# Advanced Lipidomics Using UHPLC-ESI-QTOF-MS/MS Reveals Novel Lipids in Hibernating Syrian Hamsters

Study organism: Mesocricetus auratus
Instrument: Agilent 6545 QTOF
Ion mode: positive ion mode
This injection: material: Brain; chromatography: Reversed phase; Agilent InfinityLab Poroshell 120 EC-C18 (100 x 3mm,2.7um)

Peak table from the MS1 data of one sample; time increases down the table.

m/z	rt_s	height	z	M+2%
590.464	709	1.1e3	-	-
705.564	709	7.1e2	-	-
554.531	709	5.5e2	-	-
645.498	709	3.8e2	-	-
854.718	711	1.6e3	1	32
727.587	711	1.4e3	-	-
881.564	711	1.3e3	1	-
605.455	711	1.2e3	1	-
540.447	711	1.2e3	-	-
531.407	711	9.3e2	-	-
728.600	711	9.3e2	-	-
856.689	711	8.6e2	-	-
659.406	711	7.1e2	-	-
494.566	711	6.7e2	-	-
870.640	712	1.6e3	-	-
904.646	712	1.5e3	-	-
771.644	712	9.2e2	-	-
609.591	712	7.5e2	-	-
742.614	712	7.0e2	-	-
714.586	712	6.4e2	-	-
713.569	712	6.1e2	-	-
977.920	712	5.2e2	-	-
700.568	712	4.8e2	-	-
629.581	712	3.7e2	-	-
313.273	714	1.0e3	-	-
743.619	714	6.1e2	-	-
823.511	714	5.8e2	1	-
682.627	714	4.8e2	-	-
568.548	714	4.7e2	-	-
952.643	714	4.6e2	-	-
600.469	715	1.3e3	-	-
341.305	715	1.1e3	-	-
627.534	715	1.0e3	-	-
618.570	715	1.0e3	-	-
636.639	715	1.0e3	-	-
523.511	715	8.3e2	1	-
641.508	715	6.7e2	-	-
585.477	715	6.4e2	-	-
725.604	715	5.0e2	-	-
1012.663	715	4.9e2	-	-
544.456	715	4.9e2	-	-
655.600	715	4.3e2	-	-
746.564	715	3.8e2	-	-
522.597	716	1.6e3	1	-
643.527	716	1.6e3	-	-
767.653	716	1.5e3	1	-
715.588	716	4.6e2	-	-
882.719	716	4.0e2	-	-
408.368	717	1.0e3	-	-
540.533	717	7.2e2	-	-
625.608	717	7.1e2	-	-
579.581	717	6.2e2	-	-
327.381	717	5.0e2	-	-
681.484	717	4.8e2	-	-
586.460	717	4.4e2	-	-
710.644	717	4.4e2	-	-
495.480	717	4.3e2	-	-
637.587	717	4.1e2	-	-
143.125	717	3.7e2	-	-
628.602	718	1.6e3	-	-
550.628	718	1.5e3	1	-
846.643	718	1.4e3	-	-
920.641	718	9.4e2	-	-
169.966	718	4.6e2	-	-
695.629	718	4.6e2	-	-
571.431	718	4.6e2	-	-
755.617	720	1.5e3	-	-
741.600	720	1.1e3	-	-
782.607	720	1.0e3	-	-
922.653	720	9.6e2	-	-
921.639	720	9.2e2	-	-
739.625	720	9.0e2	-	-
741.639	720	7.0e2	-	-
628.551	720	6.7e2	-	-
766.577	720	6.6e2	-	-
497.424	720	5.6e2	-	-
682.635	720	5.4e2	-	-
804.590	720	5.4e2	-	-
919.665	721	1.2e3	-	-
865.650	721	7.4e2	-	-
894.623	721	7.3e2	-	-
753.636	721	6.0e2	1	-
601.474	721	5.4e2	-	-
711.588	721	5.0e2	-	-
854.593	721	4.5e2	-	-
685.435	722	1.7e3	1	-
621.521	722	1.4e3	1	-
599.460	722	1.1e3	-	-
680.479	722	8.9e2	-	-
537.533	722	8.6e2	-	-
643.598	722	8.1e2	-	-
787.554	722	7.9e2	1	-
737.539	722	7.7e2	1	-
753.669	722	5.3e2	-	-
298.346	722	5.1e2	-	-
752.658	722	4.6e2	-	-
713.609	722	4.1e2	-	-
764.573	723	1.9e3	-	-
634.612	723	1.3e3	1	-
613.476	723	1.2e3	-	-
